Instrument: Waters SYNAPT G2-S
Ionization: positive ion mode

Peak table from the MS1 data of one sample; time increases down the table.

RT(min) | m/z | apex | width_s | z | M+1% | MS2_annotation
8.89 | 812.5162 | 1.3e4 | 25 | - | - |
8.89 | 641.3997 | 1.1e4 | 26 | 3 | 92 |
8.97 | 599.3853 | 8.0e4 | 14 | 1 | 26 |
8.97 | 694.4444 | 7.8e4 | 23 | 1 | 39 |
8.97 | 789.5052 | 3.0e4 | 26 | 1 | 51 |
8.97 | 691.9667 | 2.5e4 | 14 | - | - |
8.97 | 597.3731 | 2.3e4 | 23 | - | - |
8.97 | 713.9795 | 1.9e4 | 18 | - | - |
8.97 | 612.0480 | 1.8e4 | 18 | 3 | 95 |
8.97 | 549.3418 | 1.3e4 | 18 | - | - |
8.97 | 675.4182 | 1.0e4 | 30 | 3 | 82 |
8.97 | 607.8742 | 1.0e4 | 18 | - | - |
8.97 | 626.7235 | 9.6e3 | 21 | 3 | 115 |
8.97 | 787.5232 | 9.2e3 | 26 | - | - |
8.97 | 724.9479 | 9.2e3 | 23 | - | - |
8.97 | 690.4332 | 8.8e3 | 26 | - | - |
8.97 | 629.8876 | 8.5e3 | 18 | 2 | 86 |
8.97 | 585.8605 | 7.4e3 | 21 | - | - |
8.97 | 712.4484 | 4.8e3 | 34 | - | - |
9.04 | 522.3542 | 7.5e5 | 18 | - | - | LPC 18:1, C26H52NO7P [M+H]+
9.04 | 544.3363 | 1.0e5 | 18 | - | - | C26H52NNaO7P+
9.04 | 650.4187 | 7.3e4 | 13 | - | - |
9.04 | 577.3723 | 6.3e4 | 21 | - | - |
9.04 | 745.4784 | 4.2e4 | 16 | 1 | 46 |
9.04 | 555.3590 | 4.1e4 | 13 | - | - |
9.04 | 767.4911 | 3.5e4 | 18 | 1 | 56 |
9.04 | 582.6973 | 2.1e4 | 21 | - | - |
9.04 | 658.9056 | 1.3e4 | 46 | 2 | 66 |
9.04 | 680.9194 | 1.3e4 | 21 | - | - |
9.04 | 646.0708 | 1.1e4 | 21 | 3 | 120 |
9.04 | 754.4661 | 9.7e3 | 25 | - | - |
9.04 | 797.4911 | 8.4e3 | 25 | - | - |
9.04 | 660.7450 | 8.2e3 | 23 | - | - |
9.04 | 651.3919 | 7.7e3 | 30 | - | - |
9.04 | 662.4505 | 6.9e3 | 30 | - | - |
9.04 | 768.9894 | 6.7e3 | 16 | - | - |
9.04 | 678.4394 | 6.6e3 | 73 | - | - |
9.04 | 609.3767 | 3.7e3 | 46 | - | - |
9.12 | 723.4653 | 5.1e4 | 13 | 2 | 67 |
9.12 | 629.4075 | 2.0e4 | 13 | - | - |
